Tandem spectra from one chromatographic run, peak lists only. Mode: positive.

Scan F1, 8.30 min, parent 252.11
intense: 136.062. moderate: 59.049, 123.080, 195.101, 197.117. faint: 95.085, 107.085, 109.065, 109.101, 111.044, 113.060, 117.055, 121.101, 123.042, 133.101, 135.117, 141.055, 146.081, 175.112, 193.085, 193.123, 235.170.

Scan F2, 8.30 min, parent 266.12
intense: 73.028, 83.086, 89.059, 98.984, 109.102, 111.081, 113.060, 121.101, 123.081, 123.117, 133.086, 137.096, 139.076, 198.007, 209.118, 224.006, 226.003. moderate: 95.086, 149.133, 169.085, 179.107, 189.127.

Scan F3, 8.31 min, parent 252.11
intense: 136.062. moderate: 59.049, 104.071, 113.060, 117.055, 123.081, 193.123, 195.101, 197.117. faint: 57.070, 107.086, 109.101, 119.085, 121.101, 123.117, 125.060, 137.096, 147.117, 175.112, 177.128, 193.085, 235.133.

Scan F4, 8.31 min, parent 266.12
intense: 73.029, 89.060, 95.085, 97.065, 109.065, 109.101, 113.060, 123.081, 123.117, 133.086, 198.007, 209.118, 226.002. moderate: 57.070, 69.070, 98.984, 107.086, 119.086, 121.101, 133.101, 137.096, 207.138.

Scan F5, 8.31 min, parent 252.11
intense: 136.062. moderate: 59.049, 109.101, 113.060, 117.055, 123.081, 137.096, 193.123, 197.117. faint: 95.085, 104.070, 109.065, 121.101, 123.042, 125.096, 133.101, 141.054, 146.081, 159.117, 175.113, 195.102, 211.977.

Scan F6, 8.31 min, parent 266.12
intense: 57.070, 73.028, 83.086, 89.060, 95.085, 98.984, 109.065, 109.101, 111.044, 111.080, 113.060, 121.065, 121.101, 123.081, 123.117, 139.075, 169.086, 226.002. moderate: 135.117, 149.095, 161.096, 163.111.

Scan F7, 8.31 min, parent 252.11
intense: 136.062. moderate: 59.049, 95.086, 109.101, 113.060, 117.055, 121.101, 123.081, 197.117. faint: 57.070, 104.071, 111.044, 123.042, 123.117, 133.101, 137.096, 141.055, 146.081, 177.128, 193.122, 195.102, 211.977.

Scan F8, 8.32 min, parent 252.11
intense: 136.062. moderate: 59.050, 113.060, 117.055, 123.080, 175.112, 197.118. faint: 95.086, 107.086, 109.101, 111.044, 121.101, 123.041, 123.117, 135.117, 137.096, 147.117, 151.112, 193.122, 195.101, 211.978, 235.133.

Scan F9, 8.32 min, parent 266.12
intense: 73.028, 89.060, 95.085, 98.984, 107.085, 109.101, 113.060, 121.101, 123.080, 123.117, 132.065, 133.086, 150.077, 209.118, 226.002. moderate: 59.049, 69.070, 109.065, 147.116, 169.086, 198.007, 231.137.

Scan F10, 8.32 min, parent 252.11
intense: 136.062. moderate: 59.049, 113.059, 117.055, 123.080, 197.118. faint: 57.070, 95.085, 104.071, 107.085, 109.101, 117.091, 121.101, 123.042, 123.117, 125.060, 137.096, 146.081, 195.102, 211.170, 211.978, 235.170.

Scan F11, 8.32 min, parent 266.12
intense: 73.028, 89.060, 95.086, 97.065, 98.984, 107.049, 109.065, 109.101, 113.060, 121.101, 123.080, 123.117, 133.086, 139.075, 150.077, 169.086, 198.007, 207.102, 209.118, 226.001. moderate: 165.091, 224.007.

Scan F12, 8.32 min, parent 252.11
intense: 136.062. moderate: 59.049, 109.101, 117.055, 123.080, 197.117. faint: 95.085, 97.065, 104.071, 107.085, 113.060, 119.086, 121.101, 123.042, 123.117, 125.060, 141.054, 146.081, 147.117, 211.169, 211.978, 235.169.

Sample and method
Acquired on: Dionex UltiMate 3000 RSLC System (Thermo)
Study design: Genomic DNA from E. coli with (Dam+) or without (Dam-) adenine methyltransferase and from Xenopus laevis testes was analysed for N6-methyl-deoxyadenosine. Water controls and deoxyadenosine and methyl-deoxyadenosine standards were included.
Preparation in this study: DNA digested to nucleosides; reverse-phase UPLC ( HSS T3 C18) on Dionex UltiMate 3000, Q Exactive Orbitrap, ESI positive mode.
Sample: run type: standard; material: deoxyadenosine
Data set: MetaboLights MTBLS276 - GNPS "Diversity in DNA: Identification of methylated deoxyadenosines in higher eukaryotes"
